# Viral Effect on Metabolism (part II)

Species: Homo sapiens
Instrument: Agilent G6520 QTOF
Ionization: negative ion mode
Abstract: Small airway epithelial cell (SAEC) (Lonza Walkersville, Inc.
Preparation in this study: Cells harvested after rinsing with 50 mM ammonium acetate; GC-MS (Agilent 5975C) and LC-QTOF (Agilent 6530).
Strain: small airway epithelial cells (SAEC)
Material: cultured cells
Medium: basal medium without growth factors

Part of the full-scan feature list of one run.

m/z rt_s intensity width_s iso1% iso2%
300.066 648 1.3e3 7 - -
272.012 648 1.2e3 19 - -
540.909 648 1.2e3 18 - -
340.988 648 1.1e3 33 - -
419.984 648 1.0e3 12 - -
367.112 648 1.0e3 13 - -
171.138 649 2.4e3 215 - -
492.988 649 2.3e3 28 - -
516.949 649 2.1e3 22 - -
416.887 649 1.9e3 7 - -
401.935 649 1.7e3 20 - -
540.819 649 1.5e3 31 - -
482.872 649 1.2e3 30 - -
269.040 649 1.1e3 10 - -
512.986 649 1.0e3 18 - -
190.009 650 2.7e3 19 - -
458.905 650 2.1e3 25 - -
532.969 650 1.7e3 21 - -
339.037 650 1.4e3 8 - -
177.986 650 1.4e3 36 - -
367.116 650 1.4e3 17 - -
368.905 650 1.3e3 11 - -
279.058 650 1.3e3 25 - -
466.954 650 1.2e3 60 - -
337.984 650 1.2e3 18 - -
652.792 650 1.1e3 35 - -
280.976 651 3.0e3 78 - -
295.972 651 2.2e3 17 - -
258.985 651 2.1e3 72 - -
218.986 651 1.8e3 52 - -
222.931 651 1.6e3 73 - -
467.909 651 1.4e3 15 - -
354.016 651 1.2e3 10 - -
276.940 651 1.1e3 13 - -
556.796 651 1.1e3 36 - -
394.975 651 1.0e3 7 - -
392.935 652 3.4e3 26 - -
361.946 652 2.4e3 18 - -
354.857 652 1.3e3 24 - -
612.795 653 3.4e3 23 - -
506.830 653 3.3e3 33 - -
440.860 653 3.1e3 31 - -
156.955 653 2.7e3 69 - -
562.799 653 1.7e3 37 - -
242.947 653 1.7e3 38 - -
286.906 653 1.4e3 19 - -
269.043 653 1.3e3 8 - -
371.075 653 1.2e3 36 - -
376.905 654 3.5e3 36 - -
824.725 654 2.6e3 23 - -
98.952 654 1.9e3 83 - -
434.856 654 1.9e3 38 - -
416.892 654 1.8e3 13 - -
328.895 654 1.5e3 43 - -
474.942 654 1.5e3 7 - -
930.686 654 1.3e3 23 - -
382.988 654 1.3e3 34 - -
275.053 654 1.3e3 29 - -
127.001 654 1.2e3 75 - -
410.897 654 1.1e3 21 - -
353.943 654 1.0e3 12 - -
456.835 655 2.0e3 41 - -
247.982 655 1.9e3 19 - -
304.934 655 1.5e3 34 - -
480.969 655 1.3e3 57 - -
392.866 655 1.2e3 12 - -
444.967 655 1.2e3 11 - -
347.885 655 1.1e3 14 - -
458.828 655 1.1e3 18 - -
99.006 656 3.1e3 84 - -
289.073 656 2.7e3 113 - -
238.957 656 1.4e3 36 - -
394.971 656 1.1e3 4 - -
164.978 657 3.3e3 56 - -
262.949 657 1.9e3 25 - -
563.321 657 1.9e3 25 - -
580.345 657 1.8e3 22 - -
330.982 657 1.6e3 30 - -
416.841 658 2.0e3 47 - -
177.984 658 1.6e3 27 - -
296.122 658 1.2e3 10 - -
225.080 658 1.2e3 65 - -
718.759 659 1.4e3 36 - -
352.860 660 2.0e3 52 - -
143.021 660 1.6e3 115 - -
261.064 660 1.6e3 19 - -
544.976 660 1.5e3 9 - -
253.217 661 1.5e3 91 - -
229.085 661 1.3e3 8 - -
189.943 661 1.3e3 13 - -
467.155 661 1.1e3 14 - -
439.030 662 2.4e3 27 - -
345.069 662 2.0e3 13 - -
209.067 662 1.7e3 50 - -
134.973 662 1.6e3 107 - -
497.069 662 1.6e3 25 - -
314.187 662 1.5e3 15 - -
487.276 662 1.5e3 13 - -
533.121 662 1.5e3 18 - -
358.032 662 1.2e3 20 - -
